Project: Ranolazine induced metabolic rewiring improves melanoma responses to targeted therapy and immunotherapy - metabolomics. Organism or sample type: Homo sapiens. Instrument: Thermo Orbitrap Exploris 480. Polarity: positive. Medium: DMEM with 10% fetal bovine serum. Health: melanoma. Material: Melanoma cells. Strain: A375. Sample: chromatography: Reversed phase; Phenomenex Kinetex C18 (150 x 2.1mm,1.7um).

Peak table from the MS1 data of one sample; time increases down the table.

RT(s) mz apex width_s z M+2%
142 313.237 5.2e4 2 - -
142 600.925 4.8e4 3 - -
143 262.163 5.2e5 4 2 -
143 298.347 7.5e4 8 - -
143 261.166 6.0e4 2 - -
143 355.284 7.6e5 2 1 -
143 282.677 1.5e5 3 2 -
143 431.179 8.3e4 3 - -
143 126.103 4.5e5 2 - -
143 530.288 2.0e5 2 1 -
143 660.490 1.2e5 1 1 -
143 200.201 9.5e4 2 - -
143 383.204 8.3e4 2 - -
143 197.103 6.9e4 7 - -
143 586.910 5.4e4 2 - -
143 87.092 6.8e5 2 - -
143 128.118 4.6e5 2 - -
143 421.233 4.0e5 2 1 -
143 111.092 3.7e5 2 - -
143 97.076 3.5e5 2 - -
143 122.071 1.7e5 2 - -
143 666.552 5.2e4 4 - -
144 616.463 1.8e5 2 1 -
144 306.264 7.0e4 2 - -
144 444.332 5.2e4 1 - -
144 400.306 8.7e4 1 - -
144 572.437 3.2e5 2 1 -
144 542.426 5.9e4 3 - -
144 577.392 5.2e4 1 - -
145 528.411 4.6e5 2 1 -
145 533.366 6.8e4 2 - -
145 484.384 7.1e5 1 1 -
145 373.295 5.1e5 3 1 -
145 149.023 4.9e5 1 - -
145 396.280 3.1e5 3 - -
145 205.086 1.2e5 1 - -
145 489.340 1.1e5 1 - -
145 146.980 6.5e5 4 - -
145 90.008 2.6e5 6 - -
145 445.314 1.9e5 2 1 -
145 391.325 1.7e5 3 - -
145 208.069 1.3e5 1 - -
145 112.520 9.0e4 3 - -
145 258.243 6.2e4 4 - -
145 300.290 6.2e4 4 - -
145 132.035 5.6e4 2 - -
145 482.275 5.0e4 36 - -
146 440.358 7.8e5 1 1 -
146 138.995 6.7e4 23 - -
146 396.332 7.7e5 2 1 -
146 401.287 3.0e5 2 1 -
146 379.305 6.7e4 2 - -
146 352.306 7.0e5 1 1 -
146 357.261 3.2e5 1 - -
146 335.279 2.5e5 2 - -
146 128.118 1.0e6 1 1 -
146 123.079 7.5e5 3 - -
146 390.322 7.3e5 3 - -
146 101.071 3.9e5 3 - -
146 95.061 3.8e5 3 - -
146 308.280 3.7e5 2 1 -
146 122.071 3.5e5 3 - -
146 98.071 2.9e5 3 - -
146 291.253 2.6e5 2 1 -
146 70.065 2.4e5 2 - -
146 96.068 2.3e5 1 - -
146 313.235 2.3e5 2 - -
146 101.035 2.0e5 5 - -
146 149.082 1.7e5 1 - -
146 96.056 1.7e5 3 - -
146 135.079 1.2e5 3 - -
146 76.039 1.2e5 2 - -
146 72.044 1.2e5 3 - -
146 234.624 1.2e5 3 - -
146 100.059 1.0e5 3 - -
146 68.049 1.0e5 2 - -
146 120.056 8.6e4 3 - -
146 108.068 8.6e4 5 - -
146 411.251 7.2e4 3 - -
146 139.098 6.7e4 2 - -
146 108.056 6.1e4 3 - -
146 134.071 5.6e4 2 - -
146 71.060 5.4e4 10 - -
147 87.092 1.2e6 2 - -
147 126.103 6.8e5 3 - -
147 111.092 5.9e5 3 1 -
147 97.076 5.7e5 3 - -
147 112.087 4.8e5 2 - -
147 153.113 3.3e5 3 - -
147 113.107 3.0e5 2 - -
147 99.092 2.4e5 3 - -
147 140.118 1.7e5 2 - -
147 72.081 1.4e5 2 - -
147 101.107 1.2e5 3 - -
147 137.082 6.6e4 2 - -
147 149.095 5.9e4 3 - -
147 155.993 5.0e4 9 - -
147 114.074 1.9e5 3 - -
147 700.572 1.3e5 6 1 -
147 556.304 8.1e4 2 - -
